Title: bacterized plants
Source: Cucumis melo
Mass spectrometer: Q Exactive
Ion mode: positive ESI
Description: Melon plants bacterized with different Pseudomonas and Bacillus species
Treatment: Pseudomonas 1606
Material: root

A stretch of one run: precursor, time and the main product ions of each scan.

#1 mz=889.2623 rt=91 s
(107.049 23.4)
(170.996 6.0)
(174.992 6.7)
(193.002 9.5)
(201.007 3.1)
(217.003 2.4)
(219.018 27.4)
(237.029 12.8)
(239.024 3.1)
(247.012 2.3)
(277.023 41.7)
(295.033 39.7)
(307.049 3.0)
(325.060 2.3)
(383.065 100.0)
(441.110 17.4)
(459.083 9.2)
(487.115 9.4)

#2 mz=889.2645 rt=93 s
(84.960 2.0)
(107.049 21.4)
(170.996 4.0)
(174.992 5.9)
(193.002 14.6)
(201.008 2.3)
(205.002 4.0)
(217.002 4.3)
(219.018 26.1)
(237.028 15.0)
(239.023 2.1)
(247.013 5.4)
(277.023 47.4)
(295.034 44.3)
(383.065 100.0)
(441.109 16.6)
(459.079 8.8)
(487.115 13.6)

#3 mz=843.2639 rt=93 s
(107.049 33.4)
(143.001 3.0)
(158.997 3.1)
(174.992 3.1)
(193.002 10.1)
(201.007 3.1)
(219.018 32.3)
(237.029 10.1)
(264.832 2.8)
(277.022 48.1)
(277.048 3.4)
(295.034 31.5)
(307.054 3.3)
(325.060 3.0)
(383.065 100.0)
(443.082 3.3)
(459.085 18.8)
(470.446 2.8)

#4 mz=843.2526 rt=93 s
(107.049 29.4)
(170.996 7.2)
(174.992 3.7)
(189.007 2.2)
(193.002 12.5)
(201.008 2.5)
(205.002 2.7)
(219.018 24.6)
(237.028 14.4)
(239.022 4.1)
(277.023 35.5)
(281.033 2.4)
(295.033 37.9)
(383.066 100.0)
(459.082 16.7)

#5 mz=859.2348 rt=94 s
(107.049 28.8)
(107.931 4.7)
(206.958 7.4)
(234.990 39.6)
(264.999 4.8)
(280.814 4.4)
(292.995 100.0)
(299.291 4.1)
(323.020 27.0)
(351.039 21.0)
(358.391 4.0)
(379.032 4.8)
(399.037 18.7)
(457.079 15.9)
(574.113 4.3)
(611.567 4.6)
(830.123 4.1)
(841.487 4.4)

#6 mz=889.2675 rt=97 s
(107.049 27.6)
(170.997 4.5)
(174.992 7.8)
(193.002 15.9)
(217.001 2.6)
(219.018 32.9)
(237.029 14.1)
(239.024 2.3)
(247.013 3.0)
(277.023 49.2)
(281.033 3.1)
(295.034 42.3)
(307.049 2.9)
(313.046 2.4)
(383.066 100.0)
(441.109 14.0)
(459.081 11.1)
(487.111 10.6)

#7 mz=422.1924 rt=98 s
(107.049 100.0)
(108.053 37.6)
(109.055 11.5)

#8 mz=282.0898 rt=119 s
(92.049 2.0)
(93.053 2.1)
(108.044 14.6)
(109.048 13.7)
(123.075 1.2)
(124.087 32.1)
(125.091 26.5)
(149.132 1.3)
(158.007 29.2)
(159.011 20.5)
(176.018 2.1)
(206.039 56.6)
(207.043 49.6)
(214.117 9.0)
(246.809 1.2)
(282.090 100.0)

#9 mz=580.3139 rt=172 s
(137.096 2.9)
(149.096 3.0)
(159.117 2.2)
(165.091 2.3)
(187.112 2.1)
(191.106 2.1)
(205.122 2.3)
(239.144 3.3)
(281.157 2.5)
(281.190 2.2)
(305.193 2.0)
(323.199 3.2)
(341.210 11.2)
(355.227 2.8)
(359.223 19.3)
(383.223 5.9)
(401.233 100.0)

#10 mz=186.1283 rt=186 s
(84.960 31.6)
(85.963 2.5)
(98.986 2.0)
(102.971 2.5)
(135.008 3.1)
(144.992 2.4)
(162.007 2.1)
(163.002 5.9)
(168.081 1.8)
(171.104 2.0)
(186.128 100.0)

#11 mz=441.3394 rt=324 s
(81.070 39.1)
(83.086 63.1)
(93.070 29.3)
(95.086 45.3)
(97.101 25.7)
(107.086 49.0)
(109.101 43.3)
(121.101 38.8)
(123.117 24.3)
(147.117 20.8)
(157.102 20.3)
(171.117 24.3)
(177.091 24.4)
(177.164 52.8)
(213.164 24.2)
(285.185 24.1)
(423.330 44.6)
(441.342 100.0)

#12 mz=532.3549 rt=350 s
(263.047 26.7)
(319.110 47.2)
(375.173 100.0)
(431.234 48.0)
(487.298 37.0)
(532.359 28.0)

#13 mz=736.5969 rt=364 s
(86.097 100.0)
(132.102 5.2)
(199.181 12.1)
(200.165 5.1)
(227.177 10.8)
(245.186 46.7)
(447.395 17.8)
(475.390 29.0)
(493.401 5.1)
(606.485 7.9)

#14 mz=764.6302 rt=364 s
(86.097 100.0)
(138.178 2.0)
(199.180 8.9)
(227.177 9.5)
(236.150 2.5)
(245.186 36.2)
(447.393 12.7)
(475.391 14.8)
(493.399 2.8)
(606.484 3.4)
(672.296 2.4)
(710.237 2.3)

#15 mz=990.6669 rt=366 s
(83.049 12.7)
(107.049 31.9)
(149.060 13.2)
(163.112 39.9)
(205.123 10.1)
(212.980 2.1)
(219.175 79.3)
(323.149 11.4)
(471.202 100.0)
(527.266 32.6)
(537.389 2.3)
(563.229 21.1)
(583.328 35.9)
(619.274 2.8)
(637.264 24.3)
(639.393 2.7)
(675.346 2.3)
(693.327 2.8)

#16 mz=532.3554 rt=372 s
(160.864 5.7)
(192.888 4.9)
(220.842 5.2)
(263.047 29.9)
(303.243 5.3)
(307.140 5.3)
(319.109 49.2)
(375.173 100.0)
(431.236 50.5)
(487.297 37.0)
(532.355 30.9)
